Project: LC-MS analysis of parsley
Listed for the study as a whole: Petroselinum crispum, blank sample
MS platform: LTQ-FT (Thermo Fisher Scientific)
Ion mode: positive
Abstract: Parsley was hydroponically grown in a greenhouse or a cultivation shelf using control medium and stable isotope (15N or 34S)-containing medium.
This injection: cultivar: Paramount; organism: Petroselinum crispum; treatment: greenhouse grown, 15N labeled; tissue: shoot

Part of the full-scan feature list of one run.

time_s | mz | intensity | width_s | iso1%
2716 | 817.219 | 6.3e5 | 27 | 42
2716 | 567.171 | 2.8e5 | 21 | 32
2716 | 348.202 | 2.5e5 | 24 | 18
2720 | 695.146 | 1.0e6 | 19 | 35
2720 | 813.209 | 4.9e5 | 48 | 38
2725 | 433.170 | 1.1e6 | 16 | 23
2725 | 450.197 | 7.6e5 | 19 | 21
2725 | 865.334 | 2.2e5 | 12 | -
2725 | 467.285 | 2.2e5 | 16 | 24
2729 | 845.271 | 5.6e5 | 16 | 40
2729 | 681.224 | 3.3e5 | 16 | 33
2729 | 415.160 | 2.3e5 | 19 | 22
2732 | 432.262 | 3.4e6 | 17 | 23
2732 | 430.134 | 2.1e6 | 23 | 19
2732 | 697.161 | 1.1e6 | 17 | 35
2732 | 842.236 | 4.4e5 | 17 | 37
2732 | 635.255 | 4.1e5 | 19 | 36
2732 | 497.114 | 4.0e5 | 17 | 20
2732 | 460.294 | 2.6e5 | 17 | 24
2732 | 415.235 | 2.3e5 | 17 | -
2732 | 249.060 | 2.3e5 | 23 | -
2736 | 488.177 | 4.1e6 | 20 | 25
2736 | 534.348 | 3.1e6 | 17 | 26
2736 | 307.102 | 2.8e6 | 17 | 13
2736 | 504.302 | 1.1e6 | 20 | 24
2736 | 413.108 | 1.0e6 | 23 | 19
2736 | 883.250 | 7.5e5 | 17 | 43
2736 | 667.151 | 7.1e5 | 17 | 29
2736 | 900.277 | 7.0e5 | 20 | 45
2736 | 825.209 | 6.5e5 | 20 | 33
2736 | 517.322 | 6.5e5 | 17 | 25
2736 | 719.203 | 6.2e5 | 17 | 29
2736 | 397.225 | 5.7e5 | 17 | 19
2736 | 348.129 | 4.9e5 | 17 | -
2736 | 555.156 | 4.7e5 | 17 | 27
2736 | 289.092 | 3.7e5 | 17 | -
2736 | 271.081 | 2.3e5 | 14 | -
2739 | 471.150 | 4.1e6 | 17 | 24
2739 | 958.319 | 7.5e5 | 17 | 40
2739 | 941.293 | 7.1e5 | 17 | 47
2739 | 777.245 | 6.9e5 | 17 | 39
2739 | 682.405 | 6.2e5 | 17 | 36
2739 | 613.198 | 5.9e5 | 17 | -
2739 | 325.113 | 4.7e5 | 17 | -
2739 | 669.271 | 2.9e5 | 13 | -
2743 | 652.357 | 1.4e6 | 17 | 33
2743 | 1035.299 | 8.7e5 | 10 | 50
2743 | 977.258 | 4.4e5 | 13 | -
2743 | 516.208 | 2.3e5 | 23 | 24
2749 | 589.193 | 2.6e5 | 24 | 33
2752 | 565.155 | 2.5e7 | 27 | 29
2760 | 1129.305 | 3.5e6 | 31 | 56
2770 | 726.431 | 3.7e5 | 14 | 37
2774 | 696.383 | 1.0e6 | 19 | 36
2778 | 429.139 | 9.9e5 | 19 | 20
2778 | 446.166 | 8.9e5 | 22 | 22
2778 | 993.288 | 2.3e5 | 19 | 46
2781 | 578.375 | 2.6e6 | 15 | 29
2781 | 561.348 | 3.8e5 | 18 | 30
2781 | 599.304 | 2.9e5 | 15 | 26
2785 | 476.288 | 6.5e6 | 21 | 27
2785 | 441.252 | 9.4e5 | 18 | 26
2785 | 497.218 | 4.9e5 | 17 | 28
2785 | 1159.317 | 4.3e5 | 21 | 59
2785 | 504.321 | 2.5e5 | 17 | 21
2789 | 1189.328 | 8.9e5 | 17 | 57
2789 | 548.328 | 3.8e5 | 17 | 27
2792 | 449.108 | 3.5e5 | 17 | 22
2798 | 488.177 | 3.3e5 | 22 | 22
2798 | 307.102 | 2.4e5 | 22 | -
2802 | 667.150 | 1.3e6 | 20 | 33
2806 | 697.161 | 4.6e5 | 20 | 30
2811 | 740.409 | 5.5e5 | 20 | 43
2815 | 595.166 | 9.6e6 | 20 | 30
2815 | 1189.327 | 2.0e6 | 20 | 59
2822 | 622.401 | 1.9e6 | 15 | 31
2822 | 605.375 | 2.4e5 | 15 | 34
2830 | 520.315 | 6.6e6 | 15 | 30
2830 | 485.278 | 1.1e6 | 15 | 26
2830 | 541.244 | 5.6e5 | 15 | 29
2830 | 373.222 | 4.5e5 | 19 | 21
2830 | 592.354 | 2.4e5 | 19 | 32
2833 | 438.233 | 5.8e5 | 19 | 24
2833 | 535.109 | 2.2e5 | 15 | 27
2837 | 784.436 | 2.9e5 | 19 | -
2841 | 651.155 | 7.1e6 | 19 | 32
2845 | 1301.310 | 3.3e5 | 19 | 66
2857 | 666.427 | 8.3e5 | 20 | 32
2861 | 907.358 | 2.3e5 | 16 | 49
2865 | 433.113 | 2.1e6 | 18 | 24
2868 | 564.341 | 7.2e6 | 18 | 33
2868 | 529.304 | 9.6e5 | 18 | 33
2868 | 585.271 | 6.2e5 | 18 | 31
2868 | 434.202 | 5.1e5 | 18 | 25
2872 | 683.287 | 4.7e5 | 18 | 34
2882 | 1301.310 | 2.0e6 | 47 | 65
2891 | 710.455 | 3.6e5 | 17 | 36
2891 | 646.188 | 2.3e5 | 17 | -
2894 | 651.154 | 7.6e7 | 27 | 30
2902 | 490.193 | 3.5e5 | 20 | 20
2906 | 636.400 | 2.7e5 | 18 | 45
2909 | 608.368 | 5.3e6 | 16 | 34
2909 | 573.331 | 6.7e5 | 16 | 33
2909 | 629.298 | 2.4e5 | 16 | -
2912 | 599.226 | 4.4e5 | 24 | 35
2923 | 1331.319 | 8.3e5 | 26 | 67
2930 | 434.202 | 7.6e5 | 19 | 23
2930 | 399.165 | 2.5e5 | 22 | 23
2933 | 417.176 | 4.7e5 | 18 | 21
2936 | 627.322 | 2.2e5 | 21 | 33
2939 | 652.394 | 4.1e6 | 15 | 37
2939 | 617.357 | 5.8e5 | 15 | 34
2939 | 457.207 | 3.4e5 | 18 | 23
2939 | 673.324 | 2.3e5 | 15 | 36
2948 | 681.166 | 2.4e7 | 41 | 34
2952 | 1361.329 | 1.5e6 | 45 | 67
2956 | 551.140 | 2.5e5 | 20 | 23
2960 | 683.287 | 4.6e6 | 16 | 39
2960 | 446.166 | 1.4e6 | 24 | 21
2960 | 429.139 | 7.7e5 | 24 | 22
2960 | 682.287 | 5.8e5 | 16 | -
2960 | 411.129 | 3.2e5 | 27 | 21
2960 | 1109.300 | 3.0e5 | 20 | 49
2960 | 874.298 | 2.2e5 | 16 | -
2968 | 696.420 | 3.1e6 | 19 | 39
2968 | 661.383 | 2.5e5 | 19 | 36
2972 | 653.162 | 2.4e5 | 63 | -
2984 | 737.156 | 9.6e6 | 22 | 37
2984 | 1473.310 | 2.7e5 | 17 | 68
2993 | 665.209 | 7.6e5 | 19 | 37
2993 | 459.223 | 6.8e5 | 24 | 24
2998 | 740.446 | 1.5e6 | 19 | 40
2998 | 823.230 | 3.0e5 | 19 | -
3007 | 466.265 | 5.9e5 | 22 | 24
3011 | 713.323 | 3.3e5 | 22 | 32
3015 | 609.182 | 2.2e5 | 21 | -
3024 | 784.472 | 6.4e5 | 16 | 42
3028 | 519.113 | 1.4e7 | 25 | 28
3028 | 1037.220 | 1.1e6 | 20 | 53
3028 | 1255.265 | 2.2e5 | 25 | 62
3035 | 767.167 | 4.1e5 | 54 | 33
3044 | 466.265 | 2.6e5 | 17 | 22
3062 | 1067.233 | 2.5e5 | 18 | 51
3062 | 738.200 | 2.2e5 | 18 | -
3066 | 549.124 | 6.1e6 | 41 | 28
3066 | 1097.241 | 3.8e5 | 32 | 52
3066 | 654.296 | 2.2e5 | 19 | 24
3066 | 679.188 | 2.2e5 | 23 | 37
3071 | 681.270 | 5.4e5 | 19 | 40
3089 | 610.234 | 3.6e5 | 19 | -
3099 | 460.181 | 3.8e5 | 24 | 23
3121 | 466.265 | 1.0e6 | 30 | 24
3125 | 751.208 | 2.3e6 | 23 | 39
3125 | 607.166 | 1.9e6 | 19 | 32
3125 | 693.166 | 9.5e5 | 23 | 35
3135 | 442.265 | 2.8e5 | 19 | 21
3144 | 721.234 | 7.7e5 | 18 | 37
3149 | 695.182 | 1.8e6 | 22 | 36
3152 | 416.191 | 3.2e5 | 22 | 20
3161 | 827.203 | 2.7e5 | 21 | 41
3173 | 535.189 | 2.3e5 | 22 | 29
3178 | 797.193 | 6.9e5 | 22 | 41
3196 | 466.264 | 3.6e5 | 19 | 22
3218 | 635.160 | 2.1e6 | 21 | 32
3250 | 655.165 | 7.8e5 | 20 | 36
3255 | 807.234 | 1.9e6 | 25 | 41
3288 | 625.155 | 2.0e6 | 20 | 36
3288 | 642.182 | 3.2e5 | 20 | 37
3295 | 490.171 | 3.6e5 | 28 | 27
3295 | 309.097 | 2.8e5 | 23 | 18
3339 | 617.187 | 1.4e6 | 24 | 35
3339 | 634.213 | 1.1e6 | 24 | 34
3339 | 453.139 | 6.9e5 | 24 | 23
3342 | 1175.324 | 2.5e5 | 19 | 65
3342 | 1192.351 | 2.3e5 | 19 | 63
3344 | 1117.281 | 5.7e5 | 21 | 60
3344 | 413.108 | 2.3e5 | 29 | 22
3347 | 559.145 | 3.9e6 | 29 | 30
3347 | 576.171 | 2.4e6 | 29 | 31
3347 | 395.097 | 1.6e6 | 29 | 19
3347 | 1134.310 | 4.9e5 | 21 | 62
3360 | 490.171 | 3.3e5 | 20 | 30
3387 | 634.213 | 5.1e6 | 28 | 35
3387 | 1250.395 | 1.4e6 | 22 | 71
3390 | 617.187 | 5.8e6 | 24 | 33
3390 | 1233.368 | 1.6e6 | 19 | 64
3390 | 905.272 | 1.4e6 | 19 | 45
3390 | 1069.321 | 1.2e6 | 19 | 60
3390 | 681.299 | 3.2e5 | 14 | 36
3392 | 453.139 | 7.1e6 | 24 | 23
3392 | 471.150 | 3.1e6 | 24 | 23
3392 | 721.198 | 6.1e5 | 19 | 36
3392 | 435.129 | 3.0e5 | 22 | -
3399 | 1175.325 | 1.2e6 | 16 | 70
3399 | 847.230 | 9.8e5 | 16 | 42
3399 | 1192.352 | 9.6e5 | 13 | 63
3399 | 1011.277 | 8.0e5 | 13 | 46
3402 | 490.171 | 2.3e5 | 26 | 27
3410 | 436.124 | 5.6e5 | 33 | 23
3413 | 1183.279 | 3.5e5 | 25 | 53
